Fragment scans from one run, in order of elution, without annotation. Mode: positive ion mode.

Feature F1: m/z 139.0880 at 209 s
strong (>30%): 139.0868 121.0767
medium (5-30%): 108.0866 96.0473 95.0870 81.0360 79.0194

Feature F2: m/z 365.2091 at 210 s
strong (>30%): 365.2099
medium (5-30%): 266.1411 242.0856 148.0785
weak (<5%): 363.1720 287.1889 279.1142 268.1385 267.1455 253.1223 252.1242 243.0899 234.1514 233.1308 219.0911 167.1111 156.0908 147.9930 117.0764 107.0880 103.0554 94.0270

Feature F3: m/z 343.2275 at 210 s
strong (>30%): 335.1537 240.0802 222.0669 198.1512 184.1351 118.0879 116.0722 86.0987
medium (5-30%): 336.1588 271.1805 268.0726 258.1916 241.2408 240.2320 195.0742 194.0758 167.0632 148.1183 132.1011 117.0677 98.0611 85.0652

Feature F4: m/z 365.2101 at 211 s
strong (>30%): 365.2111
medium (5-30%): 363.1718 337.2083 266.1389 252.1284 151.0853 130.0632 119.0874 86.0984
weak (<5%): 363.6610 321.0836 319.2012 317.1944 317.1635 301.1308 294.6980 242.1099 233.1333 208.1223 191.0787 144.0886 95.0536

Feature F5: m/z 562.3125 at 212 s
strong (>30%): 486.2784 455.2763 345.1865 344.1864 342.1827 326.1782 295.1688 292.1716 249.1631 245.1300 229.1552 227.1059 217.1363 199.1095 120.0836 118.0873 84.0452
medium (5-30%): 487.2838 229.1194 197.1293 193.1734 171.1531

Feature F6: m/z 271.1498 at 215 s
strong (>30%): 215.0867 159.0222
medium (5-30%): 255.0775 233.0993 228.0849 225.0778 216.0916 211.1624 211.1430 185.1335 185.0728 183.0736 172.1011 169.0661 152.0609 147.1198 132.0886 126.0195 95.0883 95.0449 91.0561 86.0643

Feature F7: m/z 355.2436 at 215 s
strong (>30%): 355.2437 270.1857 230.1635 209.1293 185.1346 159.1220 157.1034 124.0777
medium (5-30%): 353.2383 353.0269 309.1036 291.0721 271.1940 267.1041 249.1927 235.0228 199.1025 186.1298 181.0774 125.0813 112.0746 98.0624

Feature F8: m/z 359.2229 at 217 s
strong (>30%): 359.2191 357.2114
medium (5-30%): 341.2122 339.1284 323.1929 321.2520 284.2132 252.2380 250.0969 244.1587 229.1679 215.0323 204.0004 156.0666 143.0740 142.0776 137.0954 133.0800 120.0795 119.0893 116.0754 107.0411

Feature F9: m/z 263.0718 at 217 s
strong (>30%): 263.0744 261.1233 120.0832
medium (5-30%): 250.1338 244.1059 234.1302 229.0533 184.0431 180.0652 178.1266 153.0252 147.0460 136.0784 131.0036 122.1023 119.0570 116.0815 116.0579 109.0660 98.0666 85.0843 82.0621

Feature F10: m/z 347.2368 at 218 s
strong (>30%): 200.1674
medium (5-30%): 155.1649 154.1607 120.0836
weak (<5%): 345.1777 332.1273 326.1458 303.1698 285.1899 271.1827 268.1402 234.1548 233.1664 229.1712 202.1745 201.1689 192.1211 163.0904 144.0858 110.0550 88.0397 86.0981

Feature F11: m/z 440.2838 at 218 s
strong (>30%): 440.2811 184.0758 104.1083
medium (5-30%): 422.2704 185.0814 125.0023 86.0978
weak (<5%): 438.1788 430.2107 357.1564 326.2136 258.1187 257.2185 222.1259 211.1447 203.1848 188.1466 166.0600 128.0544 118.0871 105.1113 95.0871

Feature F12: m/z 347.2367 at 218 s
strong (>30%): 200.1666
medium (5-30%): 299.1778 229.1684 201.1697 154.1597 120.0861
weak (<5%): 317.2094 287.0767 270.2281 261.1469 234.1551 225.1326 223.1706 189.1496 188.1205 187.1004 177.0589 169.0486 147.0586 128.0632 121.0650 110.0718

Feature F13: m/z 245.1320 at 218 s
strong (>30%): 245.1322
medium (5-30%): 217.1354 204.1388 202.0755 182.9081 172.1259 169.0890 155.0689 154.0742 153.0706 146.0551 129.1058 120.0799 86.0923
weak (<5%): 218.1410 105.0363

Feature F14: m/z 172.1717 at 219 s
strong (>30%): 172.1708
medium (5-30%): 143.1046 135.0419 131.9308 125.1345 125.0071 116.9718 102.1050 88.0769
weak (<5%): 153.1254 114.0876

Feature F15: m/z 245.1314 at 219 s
strong (>30%): 245.1308 154.0728
medium (5-30%): 237.0643 229.0989 217.0952 216.0776 205.1287 205.0517 198.0768 189.0434 183.0325 181.0986 179.0860 170.0952 131.0532 124.0889 120.0787 109.0987 106.0476 105.0747 98.0614 86.0610

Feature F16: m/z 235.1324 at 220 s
strong (>30%): 235.1330
medium (5-30%): 219.1212 178.1299 150.0670 144.9819 139.0879 137.0966 132.0473 123.0807 110.0700
weak (<5%): 208.1187 178.0827 175.1299

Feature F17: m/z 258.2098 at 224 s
strong (>30%): 132.1037 86.0972
medium (5-30%): 258.2077 218.1308 212.2007 159.1187 133.1071 127.1130 87.0993 87.0803
weak (<5%): 240.2088 227.0902 224.0372 216.0569 212.2374 181.1269 155.0715 141.0006 139.1503 136.0728 116.0603 109.0781

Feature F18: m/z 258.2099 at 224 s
strong (>30%): 132.1033 86.0973
medium (5-30%): 212.2033 133.1074 127.1127
weak (<5%): 258.2099 240.2008 213.2057 128.1147 109.1032 87.1008

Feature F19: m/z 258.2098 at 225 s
strong (>30%): 132.1033 86.0973
medium (5-30%): 212.2035 133.1082 127.1133
weak (<5%): 258.2113 128.1171 109.1020 87.1003

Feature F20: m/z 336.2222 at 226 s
strong (>30%): 182.0831 165.0568 136.0771
medium (5-30%): 271.2090 173.1349 155.1443 119.0501
weak (<5%): 317.2130 289.2186 259.2088 201.1687 199.1503 185.1383 183.1160 183.0883 175.1489 166.0607 137.0841 136.0521 131.0849 123.0445 91.0532

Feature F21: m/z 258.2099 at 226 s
strong (>30%): 132.1037 86.0973
medium (5-30%): 212.2051 133.1077 127.1154
weak (<5%): 258.2112 219.1793 173.1315 128.1142 87.0982

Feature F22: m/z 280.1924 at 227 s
strong (>30%): 280.1936
medium (5-30%): 260.0527 257.0814 254.0948 253.8889 253.0693 241.0876 241.0636 230.0732 224.1596 201.0106 200.1038 199.0938 196.9567 192.0454 154.0871 140.9986 129.0789 126.0942 86.1018 83.1000
weak (<5%): 251.1891

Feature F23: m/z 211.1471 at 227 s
strong (>30%): 211.1466
medium (5-30%): 86.0974
weak (<5%): 194.1247 194.0858 187.1099 184.1521 183.1497 181.9277 155.0793 154.0749 153.0363 138.1303 138.0667 128.9857 127.1273 127.0879 125.9856 114.0911 99.0654 98.0637 97.0238 87.0994

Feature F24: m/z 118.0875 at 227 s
strong (>30%): 118.0869
medium (5-30%): 94.9470

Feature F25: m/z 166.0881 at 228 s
strong (>30%): 120.0807
medium (5-30%): 166.0917 149.0628 131.0470 125.9873 121.0839 108.0116 107.0532 84.9614 79.0586
weak (<5%): 147.0953 143.9969 143.0596 139.1203 137.1068 136.0681 121.1077 119.0401 117.0901 103.0698 103.0557 83.0576

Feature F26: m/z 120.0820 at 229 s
strong (>30%): 120.0825
medium (5-30%): 103.0552 93.0692 91.0581 78.9860

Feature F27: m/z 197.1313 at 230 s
strong (>30%): 197.1309
medium (5-30%): 169.1347 154.0735 124.1146 98.0625
weak (<5%): 180.1011 175.0615 170.0500 168.0121 158.1112 154.1327 153.0695 142.0198 141.1308 141.0683 137.0724 125.0694 124.0741 122.0580 118.9352 110.0635 109.1030

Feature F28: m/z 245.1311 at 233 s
strong (>30%): 245.1326 183.1095 154.0780 98.0613
medium (5-30%): 235.0151 229.1016 208.0618 198.1285 191.1478 189.1618 172.1046 156.0851 153.0751 144.0804 143.0758 142.0778 138.1044 128.0641 125.9760 125.0561 120.0836 83.0831

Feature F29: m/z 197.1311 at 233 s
strong (>30%): 197.1299
medium (5-30%): 169.1382 154.0746 126.0810 124.1154
weak (<5%): 175.0647 152.1022 152.0752 146.9956 141.1383 133.9789 124.0200 123.1209 121.0751 112.1086 111.1229 100.0789 98.0630 82.0219 74.9313

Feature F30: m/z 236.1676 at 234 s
strong (>30%): 236.1687 190.1618 121.0897
medium (5-30%): 191.1657 148.1146 147.1062 134.0976 132.0847 122.0975 120.0826
weak (<5%): 175.0918 149.1126 146.0940 137.1332 123.0992 117.0699 114.0960 110.0674 107.0737 106.0685 99.9844 87.0546

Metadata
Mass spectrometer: maXis
Sample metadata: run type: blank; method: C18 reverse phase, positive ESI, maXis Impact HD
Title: HMP cultures full set
Tags: bacteria, cultures, gut
